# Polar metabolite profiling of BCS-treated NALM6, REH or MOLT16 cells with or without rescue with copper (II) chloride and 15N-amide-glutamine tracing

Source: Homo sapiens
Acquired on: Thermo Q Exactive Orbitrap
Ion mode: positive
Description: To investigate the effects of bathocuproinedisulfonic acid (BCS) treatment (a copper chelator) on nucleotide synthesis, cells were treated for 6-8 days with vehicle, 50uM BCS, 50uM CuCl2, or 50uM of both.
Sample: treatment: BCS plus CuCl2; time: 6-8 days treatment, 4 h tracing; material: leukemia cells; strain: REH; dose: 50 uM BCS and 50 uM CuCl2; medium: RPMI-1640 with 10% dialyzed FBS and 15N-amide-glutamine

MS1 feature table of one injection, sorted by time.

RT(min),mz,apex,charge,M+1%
8.48,130.098,2.0e5,-,-
8.48,141.077,2.0e5,-,-
8.48,433.107,2.0e5,-,-
8.48,142.061,2.0e5,-,-
8.48,130.061,2.0e5,-,-
8.48,380.117,2.0e5,-,-
8.48,332.060,1.9e5,-,-
8.48,362.107,1.8e5,-,-
8.48,392.118,1.8e5,-,-
8.48,72.044,1.7e5,-,-
8.48,291.118,1.7e5,-,-
8.48,387.102,1.7e5,-,-
8.48,272.087,1.7e5,-,-
8.48,163.072,1.7e5,-,-
8.48,332.096,1.6e5,-,-
8.48,349.086,1.6e5,-,-
8.48,401.213,1.6e5,-,-
8.48,211.071,1.5e5,-,-
8.48,136.076,1.5e5,-,-
8.48,339.102,1.4e5,-,-
8.48,431.093,1.2e5,-,-
8.51,246.060,5.9e5,-,-
8.51,291.051,5.0e5,-,-
8.51,172.061,4.9e5,-,-
8.51,336.072,4.6e5,-,-
8.51,290.086,3.6e5,-,-
8.51,236.014,3.2e5,-,-
8.51,313.033,3.2e5,-,-
8.51,433.090,3.1e5,-,-
8.51,337.030,2.8e5,-,-
8.51,344.057,2.8e5,-,-
8.51,242.066,2.2e5,-,-
8.51,270.060,2.1e5,-,-
8.51,407.020,1.9e5,-,-
8.51,302.086,1.9e5,-,-
8.51,663.451,1.8e5,-,-
8.51,365.117,1.8e5,-,-
8.51,212.056,1.8e5,-,-
8.51,407.081,1.7e5,-,-
8.51,350.107,1.6e5,-,-
8.51,343.112,1.6e5,-,-
8.51,155.034,1.5e5,-,-
8.51,341.027,1.5e5,-,-
8.51,349.075,1.3e5,-,-
8.53,188.056,5.5e5,-,-
8.53,222.061,1.5e5,-,-
8.56,100.112,6.5e5,-,-
8.56,90.055,4.8e5,-,-
8.58,206.066,9.5e5,-,-
8.58,146.045,8.5e5,-,-
8.58,336.052,7.9e5,-,-
8.58,245.076,7.7e5,-,-
8.58,175.072,7.5e5,-,-
8.58,318.080,6.6e5,-,-
8.58,128.034,6.5e5,-,-
8.58,162.040,6.2e5,-,-
8.58,719.055,6.0e5,-,-
8.58,214.091,5.8e5,-,-
8.58,307.065,5.7e5,-,-
8.58,316.063,5.6e5,-,-
8.58,342.043,5.6e5,-,-
8.58,364.067,5.4e5,-,-
8.58,346.056,5.2e5,-,-
8.58,176.056,5.0e5,-,-
8.58,464.083,4.9e5,-,-
8.58,227.066,4.7e5,-,-
8.58,469.039,4.5e5,-,-
8.58,177.044,4.4e5,-,-
8.58,158.045,4.4e5,-,-
8.58,306.081,4.3e5,-,-
8.58,707.071,4.1e5,-,-
8.58,184.024,4.0e5,-,-
8.58,369.022,3.9e5,-,-
8.58,289.053,3.8e5,-,-
8.58,179.041,3.8e5,-,-
8.58,372.138,3.7e5,-,-
8.58,368.038,3.7e5,-,-
8.58,129.018,3.7e5,-,-
8.58,347.057,3.7e5,-,-
8.58,291.068,3.5e5,-,-
8.58,446.052,3.4e5,-,-
8.58,285.046,3.3e5,-,-
8.58,444.055,3.2e5,-,-
8.58,401.068,3.0e5,-,-
8.58,144.029,2.7e5,-,-
8.58,118.050,2.7e5,-,-
8.58,160.024,2.6e5,-,-
8.58,189.051,2.5e5,-,-
8.58,386.048,2.4e5,-,-
8.58,207.061,2.4e5,-,-
8.58,256.263,2.3e5,-,-
8.58,157.013,2.3e5,-,-
8.58,393.049,2.3e5,-,-
8.58,292.065,2.2e5,-,-
8.58,272.039,2.2e5,-,-
8.58,391.052,2.2e5,-,-
8.58,363.083,2.2e5,-,-
8.58,297.068,2.1e5,-,-
8.58,323.079,2.0e5,-,-
8.58,100.039,2.0e5,-,-
8.58,347.040,2.0e5,-,-
8.58,345.041,1.9e5,-,-
8.58,338.341,1.9e5,-,-
8.58,375.090,1.9e5,-,-
8.58,260.087,1.9e5,-,-
8.58,243.061,1.8e5,-,-
8.58,329.047,1.7e5,-,-
8.58,352.086,1.6e5,-,-
8.58,244.092,1.5e5,-,-
8.58,184.061,1.2e5,-,-
8.61,497.059,1.8e5,-,-
8.63,85.040,5.4e5,-,-
8.63,99.055,4.7e5,-,-
8.63,448.049,2.1e5,-,-
8.63,148.087,7.8e4,-,-
8.65,139.074,5.9e5,-,-
8.65,123.079,4.8e5,-,-
8.65,97.064,1.7e5,-,-
8.65,181.109,1.0e5,-,-
8.68,186.059,7.8e5,-,-
8.68,150.076,6.5e5,-,-
8.68,197.056,6.2e5,-,-
8.68,141.999,5.3e5,-,-
8.68,225.072,4.4e5,-,-
8.68,349.123,3.8e5,-,-
8.68,204.064,3.4e5,-,-
8.68,411.119,3.0e5,-,-
8.68,111.019,2.5e5,-,-
8.68,170.045,2.3e5,-,-
8.68,332.145,2.0e5,-,-
8.68,410.072,1.5e5,-,-
8.68,174.998,1.2e5,-,-
8.70,100.112,5.6e5,-,-
8.70,104.107,3.4e5,-,-
8.73,72.068,1.9e5,-,-
8.73,388.114,1.1e5,-,-
8.73,150.027,9.5e4,-,-
8.75,124.999,5.6e5,-,-
8.80,319.062,6.3e5,-,-
8.80,114.055,6.0e5,-,-
8.80,322.123,5.8e5,-,-
8.80,141.999,5.3e5,-,-
8.80,255.058,4.8e5,-,-
8.80,301.102,2.5e5,-,-
8.80,149.035,2.3e5,-,-
8.80,236.124,1.4e5,-,-
8.80,270.054,1.3e5,-,-
8.80,229.199,1.3e5,-,-
8.80,288.195,1.0e5,-,-
8.83,259.107,8.8e5,-,-
8.83,256.104,6.1e5,-,-
8.83,135.096,5.9e5,-,-
8.83,362.082,5.2e5,-,-
8.83,721.503,4.3e5,-,-
8.83,159.077,4.1e5,-,-
8.83,173.201,3.3e5,-,-
8.83,461.358,3.3e5,-,-
8.83,284.105,3.2e5,-,-
8.83,133.063,3.2e5,-,-
8.83,128.144,3.1e5,-,-
8.83,139.123,3.1e5,-,-
8.83,294.109,2.9e5,-,-
8.83,86.096,2.9e5,-,-
8.83,189.197,2.9e5,-,-
8.83,499.216,2.6e5,-,-
8.83,457.303,2.1e5,-,-
8.83,380.166,2.0e5,-,-
8.83,199.061,1.9e5,-,-
8.83,309.226,1.8e5,-,-
8.83,227.184,1.8e5,-,-
8.83,123.989,1.6e5,-,-
8.83,296.064,1.4e5,-,-
8.83,612.167,1.4e5,-,-
8.83,249.118,1.3e5,-,-
8.83,342.101,1.3e5,-,-
8.83,310.110,1.3e5,-,-
8.83,309.128,9.0e4,-,-
8.83,377.098,8.9e4,-,-
8.83,221.018,8.1e4,-,-
8.85,358.114,2.0e5,-,-
8.85,414.060,1.9e5,-,-
8.87,258.127,8.7e5,-,-
8.87,251.123,4.7e5,-,-
8.87,258.219,4.3e5,-,-
8.87,258.087,4.1e5,-,-
8.87,432.142,3.9e5,-,-
8.87,98.984,3.9e5,-,-
8.87,314.107,3.8e5,-,-
8.87,71.073,3.3e5,-,-
8.87,307.112,2.8e5,-,-
8.87,363.069,2.6e5,-,-
8.87,132.073,2.4e5,-,-
8.87,211.019,2.3e5,-,-
8.87,255.096,1.9e5,-,-
8.87,424.144,1.8e5,-,-
8.87,270.102,1.6e5,-,-
8.87,242.066,1.6e5,-,-
8.87,279.090,1.5e5,-,-
8.87,666.131,1.4e5,-,-
8.87,335.107,1.3e5,-,-
8.87,365.117,1.2e5,-,-
8.87,120.044,1.2e5,-,-
8.87,313.142,1.0e5,-,-
8.87,746.603,9.8e4,-,-
8.87,291.117,7.8e4,-,-
8.90,296.096,7.4e5,-,-
8.90,129.066,7.0e5,-,-
8.90,280.135,6.0e5,1,17
8.90,296.130,4.9e5,-,-
8.90,213.048,2.8e5,-,-
8.90,395.014,2.7e5,-,-
8.90,293.010,2.6e5,-,-
8.90,113.035,2.3e5,-,-
8.90,262.091,2.3e5,-,-
8.90,361.086,2.1e5,-,-
8.90,288.055,2.1e5,-,-
8.90,396.112,1.4e5,-,-
8.90,163.133,1.4e5,-,-
8.90,284.076,1.2e5,-,-
8.90,246.060,1.1e5,-,-
8.90,454.119,1.0e5,-,-
8.92,228.196,7.9e5,-,-
8.92,293.086,7.8e5,1,10
8.92,390.059,7.1e5,1,15
8.92,380.081,5.9e5,-,-
8.92,275.075,5.8e5,1,14
8.92,208.045,5.5e5,-,-
8.92,164.085,5.3e5,-,-
8.92,408.112,5.2e5,-,-
8.92,334.123,3.6e5,-,-
8.92,405.208,3.3e5,-,-
8.92,310.125,3.3e5,-,-
8.92,157.061,3.1e5,-,-
8.92,258.060,3.1e5,-,-
8.92,258.215,2.8e5,-,-
8.92,222.097,2.6e5,-,-
8.92,315.068,2.3e5,-,-
8.92,176.056,2.0e5,-,-
8.92,207.098,1.6e5,-,-
8.92,356.070,1.6e5,-,-
8.92,289.102,1.4e5,-,-
8.92,207.061,1.3e5,-,-
8.92,88.022,1.3e5,-,-
8.92,194.118,1.3e5,-,-
8.92,280.101,1.2e5,-,-
8.92,331.112,1.2e5,-,-
8.92,194.085,1.2e5,-,-
8.92,240.107,1.2e5,-,-
8.92,251.095,1.1e5,-,-
8.92,190.050,1.1e5,-,-
8.92,345.076,1.0e5,-,-
8.92,345.091,1.0e5,-,-
8.92,231.061,1.0e5,-,-
8.92,197.045,9.4e4,-,-
8.92,406.097,8.7e4,-,-
8.92,159.157,7.5e4,-,-
8.95,430.108,5.8e5,1,21
8.95,223.092,5.7e5,-,-
8.95,84.044,3.9e5,-,-
8.95,237.108,3.6e5,-,-
8.95,281.096,3.2e5,-,-
8.95,285.104,2.9e5,-,-
8.95,135.081,2.7e5,-,-
8.95,256.263,1.7e5,-,-
8.95,147.092,1.7e5,-,-
8.95,343.075,1.2e5,-,-
8.95,200.184,1.2e5,-,-
8.95,322.112,1.1e5,-,-
8.95,113.107,1.1e5,-,-
8.95,312.091,9.7e4,-,-
8.95,377.049,9.4e4,-,-
8.95,246.000,9.1e4,-,-
8.97,259.092,1.1e5,-,-
9.00,72.081,2.5e5,-,-
9.00,164.091,2.2e5,-,-
9.00,316.063,2.1e5,-,-
9.00,119.045,1.7e5,-,-
9.00,433.330,1.5e5,-,-
9.00,269.105,1.3e5,-,-
9.00,189.051,1.3e5,-,-
9.00,188.103,1.2e5,-,-
9.00,308.096,1.2e5,-,-
9.00,101.017,9.6e4,-,-
9.00,324.091,9.5e4,-,-
9.00,194.053,9.2e4,-,-
9.00,212.055,8.6e4,-,-
9.02,323.093,9.4e5,-,-
9.02,348.069,8.8e5,1,11
9.02,367.037,8.4e5,-,-
9.02,248.035,8.3e5,-,-
9.02,391.097,8.2e5,1,14
9.02,214.032,5.4e5,-,-
9.02,339.107,4.1e5,-,-
9.02,419.081,3.4e5,-,-
9.02,164.067,2.6e5,-,-
9.02,290.086,2.3e5,-,-
9.02,371.040,2.3e5,-,-
9.02,353.118,2.1e5,-,-
9.02,175.043,2.1e5,-,-
9.02,379.097,1.9e5,-,-
9.02,136.112,1.8e5,-,-
9.02,213.160,1.5e5,-,-
9.02,177.087,1.5e5,-,-
9.02,302.242,1.4e5,-,-
9.02,502.137,1.3e5,-,-
9.02,352.123,1.3e5,-,-
9.02,358.072,1.3e5,-,-
9.02,192.040,1.2e5,-,-
9.02,144.029,1.2e5,-,-
9.02,267.118,1.1e5,-,-
9.02,760.578,9.9e4,-,-
9.05,102.068,6.7e5,-,-
9.05,228.111,4.4e5,-,-
9.05,582.989,2.0e5,-,-
9.05,361.123,9.2e4,-,-
9.07,123.041,2.9e5,-,-
9.07,362.107,1.3e5,-,-
9.07,251.185,1.3e5,-,-
9.07,387.102,1.1e5,-,-
9.09,332.561,3.4e5,2,68
9.09,169.986,2.1e5,-,-
9.12,116.071,9.4e5,-,-
9.12,185.092,8.2e5,-,-
9.12,212.165,1.7e5,-,-
9.12,74.011,9.6e4,-,-
9.14,123.055,7.8e5,-,-
9.14,136.062,7.0e5,-,-
9.14,73.790,4.9e5,-,-
9.14,789.125,4.7e5,-,-
9.14,239.149,3.0e5,-,-
9.14,848.127,2.9e5,-,-
9.14,143.049,2.8e5,-,-
9.14,181.097,2.2e5,-,-
9.14,126.027,2.2e5,-,-
9.17,183.040,7.5e5,-,-
9.17,437.091,6.2e5,-,-
9.17,346.058,5.2e5,-,-
9.17,398.031,4.6e5,-,-
9.17,282.081,2.9e5,-,-
9.17,485.075,1.6e5,-,-
9.19,148.028,6.3e5,-,-
9.19,130.012,5.9e5,-,-
9.19,131.042,5.8e5,-,-
9.19,266.086,5.4e5,-,-
9.19,230.186,3.8e5,-,-
9.19,773.070,3.2e5,-,-
9.19,273.018,3.2e5,-,-
9.19,73.789,2.5e5,-,-
9.19,103.052,2.5e5,-,-
9.19,449.050,2.2e5,-,-
9.19,420.318,1.8e5,-,-
9.19,243.049,1.3e5,-,-
9.22,167.049,7.9e5,-,-
9.22,192.087,7.7e5,-,-
9.22,508.123,7.1e5,-,-
9.22,85.052,5.1e5,-,-
9.22,108.011,3.9e5,-,-
9.22,523.048,3.6e5,-,-
9.22,611.082,3.3e5,-,-
9.22,127.022,2.5e5,-,-
9.22,633.065,2.3e5,-,-
9.22,127.020,2.1e5,-,-
9.22,344.072,1.7e5,-,-
9.22,199.144,1.3e5,-,-
9.22,73.028,1.3e5,-,-
9.24,486.072,7.7e5,-,-
9.24,153.029,3.0e5,-,-
9.24,74.023,2.9e5,-,-
9.24,75.031,2.7e5,-,-
9.24,204.050,2.3e5,-,-
9.24,80.050,2.1e5,-,-
9.24,421.334,1.7e5,-,-
9.24,127.051,1.7e5,-,-
9.24,113.108,1.4e5,-,-
9.26,236.076,6.9e5,-,-
9.26,85.028,3.8e5,-,-
9.26,101.071,3.6e5,-,-
9.26,391.017,2.3e5,-,-
9.26,170.097,1.8e5,-,-
9.29,144.982,7.5e5,-,-
9.29,156.029,6.2e5,-,-
9.29,222.061,6.2e5,-,-
9.29,130.042,3.3e5,-,-
9.29,105.110,2.7e5,-,-
9.29,344.096,2.4e5,-,-
9.29,458.086,2.3e5,-,-
9.29,204.070,2.3e5,-,-
9.29,508.054,2.3e5,-,-
9.29,418.960,1.9e5,-,-
9.29,377.027,1.7e5,-,-
9.31,148.025,9.3e5,-,-
9.31,130.010,8.2e5,-,-
9.31,360.149,5.2e5,-,-
9.31,365.081,4.9e5,-,-
9.31,243.097,3.7e5,-,-
9.31,146.981,3.3e5,-,-
9.31,274.091,2.7e5,-,-
9.31,111.008,2.2e5,-,-
9.31,370.096,2.0e5,-,-
9.31,117.102,1.3e5,-,-
